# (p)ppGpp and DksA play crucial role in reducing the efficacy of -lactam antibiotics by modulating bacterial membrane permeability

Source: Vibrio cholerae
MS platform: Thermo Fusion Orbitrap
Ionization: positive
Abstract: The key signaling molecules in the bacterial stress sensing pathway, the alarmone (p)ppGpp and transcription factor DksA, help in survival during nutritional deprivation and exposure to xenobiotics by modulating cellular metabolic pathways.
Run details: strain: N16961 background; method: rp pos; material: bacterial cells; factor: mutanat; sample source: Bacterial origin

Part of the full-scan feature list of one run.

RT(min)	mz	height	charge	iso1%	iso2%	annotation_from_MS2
9.32	404.207	9.3e5	-	-	-	C22H30NO6+
9.32	387.180	5.7e5	-	-	-	C22H27O6+
9.32	195.138	8.0e4	-	-	-
9.32	482.324	7.9e4	1	26	-
9.32	223.133	4.9e4	-	-	-
9.32	217.120	4.7e4	-	-	-
9.35	321.131	5.8e4	-	-	-
9.38	274.274	2.3e7	1	16	1
9.38	318.300	2.8e6	1	18	-
9.38	179.107	8.2e4	-	-	-
9.38	289.141	4.8e4	-	-	-
9.41	235.169	9.7e4	-	-	-	C15H23O2+
9.44	376.260	3.5e7	1	22	-	C21H34N3O3+
9.44	398.242	1.6e7	1	22	-
9.44	393.286	1.3e7	1	23	2
9.44	230.248	1.7e6	1	15	-
9.44	421.317	5.9e5	1	25	-
9.44	537.328	4.7e5	1	25	-
9.44	460.212	4.4e5	-	-	-
9.44	449.349	4.2e5	1	29	-
9.44	291.272	3.2e5	-	-	-
9.44	444.234	2.7e5	-	-	-
9.44	465.307	6.2e4	-	-	-
9.44	223.169	5.3e4	-	-	-
9.47	225.196	6.3e4	-	-	-
9.50	241.141	8.1e5	1	13	-	C11H22NaO4+
9.50	437.194	6.8e5	1	26	-
9.50	415.212	4.5e5	1	31	-
9.50	251.128	3.3e5	-	-	-	C14H19O4+
9.50	432.238	3.2e5	-	-	-
9.50	219.159	2.5e5	-	-	-	C11H23O4+
9.50	173.154	5.8e4	-	-	-
9.53	311.185	3.5e5	-	-	-
9.53	583.255	2.9e5	1	36	-
9.53	333.167	2.5e5	-	-	-
9.53	273.110	2.5e5	-	-	-
9.53	277.180	1.9e5	-	-	-	C17H25O3+
9.53	415.317	7.2e4	-	-	-
9.56	317.172	3.9e5	1	18	-
9.56	449.149	1.7e5	-	-	-
9.56	217.122	6.6e4	-	-	-
9.56	371.316	5.8e4	1	22	-
9.56	175.112	5.0e4	-	-	-
9.56	425.157	4.7e4	-	-	-
9.59	295.190	2.5e5	-	-	-
9.59	288.290	2.4e5	1	19	-
9.59	201.125	6.3e4	-	-	-
9.62	304.300	6.3e6	1	22	-	C21H38N [M]+
9.62	271.130	5.7e4	-	-	-
9.62	244.264	5.5e4	-	-	-
9.62	249.146	5.0e4	-	-	-
9.68	437.194	4.6e6	1	26	4
9.68	432.238	4.5e6	1	25	3
9.68	415.212	3.4e6	1	25	4
9.68	576.280	4.9e5	1	33	-	C30H42NO10+
9.68	149.096	4.6e5	-	-	-
9.68	460.269	3.1e5	1	26	-	C26H38NO6+
9.68	249.185	2.8e5	-	-	-	C16H25O2+
9.68	494.254	2.4e5	-	-	-	C29H36NO6+
9.68	453.167	1.7e5	-	-	-
9.68	499.164	1.1e5	-	-	-
9.68	502.280	1.1e5	-	-	-
9.68	548.285	8.0e4	-	-	-
9.68	203.141	5.4e4	-	-	-
9.71	195.102	1.4e5	-	-	-
9.74	239.162	5.3e5	1	13	-
9.74	718.529	2.0e5	-	-	-
9.74	233.154	1.2e5	-	-	-
9.74	273.110	5.2e4	-	-	-
9.74	129.127	5.0e4	-	-	-
9.76	302.305	2.0e7	1	19	1
9.76	346.332	1.5e6	-	-	-
9.76	369.311	4.4e5	-	-	-	C21H41N2O3+
9.76	293.175	1.8e5	-	-	-	C17H25O4+
9.76	315.157	1.5e5	-	-	-
9.76	300.290	1.3e5	-	-	-
9.79	228.196	8.0e4	-	-	-
9.79	256.300	7.2e4	-	-	-
9.79	286.274	5.9e4	-	-	-
9.82	258.279	4.4e6	1	18	-
9.82	392.254	2.7e5	-	-	-	C21H34N3O4+
9.82	414.236	2.6e5	-	-	-
9.82	179.143	2.3e5	1	15	-	C12H19O+
9.82	672.483	1.6e5	-	-	-
9.82	760.486	5.9e4	-	-	-
9.82	215.125	5.8e4	-	-	-
9.85	343.296	1.3e6	1	19	-	Lauramidopropyl betaine, C19H38N2O3 [M+H]+
9.85	851.397	2.8e5	1	51	-
9.85	846.442	2.3e5	-	-	-
9.85	221.154	5.4e4	-	-	-
9.88	512.504	9.8e5	1	37	6	C32H66NO3+
9.88	243.136	7.9e4	-	-	-
9.91	199.169	5.4e5	1	12	-	C12H23O2+
9.91	316.321	4.8e5	1	21	-	C19H42NO2+
9.91	221.151	4.5e5	1	15	-
9.91	261.146	1.8e5	-	-	-	C14H22NaO3+
9.91	181.159	1.8e5	-	-	-
9.91	378.240	6.5e4	-	-	-
9.91	385.724	5.7e4	-	-	-
9.94	332.331	2.1e6	1	24	-	C23H42N [M]+
9.94	203.143	3.6e5	1	16	-	C14H19O+
9.94	251.164	1.6e5	-	-	-	C15H23O3+
9.94	225.125	1.3e5	-	-	-	C14H18NaO+
9.94	265.177	6.4e4	-	-	-
9.97	716.522	4.5e6	1	44	-	PE 34:2, C39H74NO8P [M+H]+
9.97	738.504	4.7e5	1	45	-	C39H74NO8P [M+Na]+
9.97	296.222	1.7e5	-	-	-
9.97	79.021	1.4e5	-	-	-
9.97	215.141	1.3e5	-	-	-
9.97	769.499	1.3e5	-	-	-	C40H75O10P [M+Na]+
9.97	272.295	6.2e4	-	-	-
9.97	299.162	6.1e4	-	-	-
9.97	287.201	6.0e4	-	-	-
10.00	291.196	4.6e4	-	-	-
10.03	235.169	6.1e5	1	17	-
10.03	193.159	3.9e5	1	12	-	C13H21O+
10.03	277.180	3.4e5	-	-	-	C17H25O3+
10.06	330.337	4.0e7	-	-	-	C20H44NO2+
10.06	374.362	3.1e6	1	24	-
10.06	352.319	2.3e5	-	-	-
10.06	377.738	1.4e5	-	-	-
10.06	369.750	7.2e4	-	-	-
10.09	424.246	1.1e5	-	-	-
10.09	249.185	9.0e4	-	-	-
10.12	286.310	3.6e6	-	-	-
10.12	337.235	1.1e5	1	21	-
10.12	740.520	9.4e4	1	43	14
10.12	328.321	9.1e4	-	-	-
10.12	269.211	7.0e4	-	-	-
10.12	634.444	6.3e4	1	33	-
10.12	332.279	5.4e4	-	-	-
10.12	163.112	4.9e4	-	-	-
10.15	200.201	6.0e5	-	-	-
10.15	550.446	3.0e5	-	-	-
10.15	747.517	1.1e5	1	41	-
10.15	281.172	4.8e4	-	-	-
10.18	356.352	3.8e6	1	24	3
10.18	372.347	5.0e5	1	23	-
10.18	400.379	2.4e5	-	-	-	C24H50NO3+
10.18	706.502	2.1e5	1	42	11
10.18	244.227	2.0e5	-	-	-	N-lauroylethanolamine, C14H29NO2 [M+H]+
10.18	298.310	1.9e5	1	20	-	C19H40NO+
10.18	267.172	1.8e5	-	-	-
10.18	575.503	1.7e5	1	44	-
10.18	132.958	1.6e5	-	-	-
10.18	468.272	1.2e5	-	-	-
10.18	678.507	1.1e5	1	40	10
10.18	394.329	1.1e5	1	27	-
10.18	770.503	5.6e4	-	-	-
10.21	304.300	4.1e5	1	23	-
10.21	388.342	1.3e5	1	19	-
10.21	624.629	6.2e4	1	42	-
10.21	647.465	4.8e4	-	-	-
10.21	765.547	4.6e4	-	-	-
10.24	344.316	3.4e6	1	22	-
10.24	301.141	1.8e6	1	17	-
10.24	279.159	1.7e6	1	17	-
10.24	114.091	3.6e5	-	-	-	C6H12NO+
10.24	312.326	3.3e5	1	20	-	C20H42NO+
10.24	149.023	2.4e5	-	-	-
10.24	205.086	1.8e5	-	-	-	C12H13O3+
10.24	311.126	1.6e5	-	-	-
10.24	74.097	1.2e5	-	-	-
10.24	324.217	5.7e4	-	-	-
10.24	372.274	5.4e4	-	-	-
10.24	163.039	5.2e4	-	-	-
10.24	412.379	4.6e4	1	22	-
10.24	207.174	4.6e4	-	-	-
10.27	367.282	1.3e5	-	-	-
10.30	371.327	3.9e5	-	-	-	Myristamidopropyl betaine, C21H43N2O3 [M]+
10.30	272.222	2.8e5	-	-	-
10.30	738.528	2.6e5	1	44	-	PG 32:1, C38H73O10P [M+NH4]+
10.30	764.543	8.8e4	-	-	-
10.30	293.209	7.3e4	-	-	-
10.30	271.227	7.0e4	-	-	-
10.30	307.227	5.4e4	-	-	-
10.30	577.520	5.0e4	-	-	-
10.33	743.483	3.9e5	1	43	-	C38H73O10P [M+Na]+
10.33	721.501	2.7e5	-	-	-	C38H73O10P [M+H]+
10.33	720.544	1.5e5	-	-	-
10.33	321.150	8.9e4	1	19	-
10.33	663.454	7.2e4	1	53	-
10.33	343.131	6.8e4	-	-	-
10.33	228.196	4.7e4	-	-	-
10.36	271.169	1.5e5	-	-	-	C18H23O2+
10.38	426.262	1.5e6	1	20	3
10.38	402.394	1.4e6	1	25	-
10.38	448.244	9.6e4	-	-	-
10.38	285.242	6.9e4	1	20	-
10.41	358.368	1.3e7	1	23	3	C22H48NO2+
10.41	766.535	5.4e4	-	-	-
10.44	718.538	1.4e6	1	43	-	PE 34:1, C39H76NO8P [M+H]+
10.44	744.553	8.0e5	1	45	11
10.44	472.363	1.9e5	-	-	-
10.44	356.742	1.0e5	2	47	-
10.44	466.535	7.1e4	1	34	-
10.44	221.190	5.7e4	-	-	-
10.44	427.378	4.4e4	1	26	-
10.47	314.342	7.6e5	-	-	-
10.47	712.489	5.3e5	-	-	-
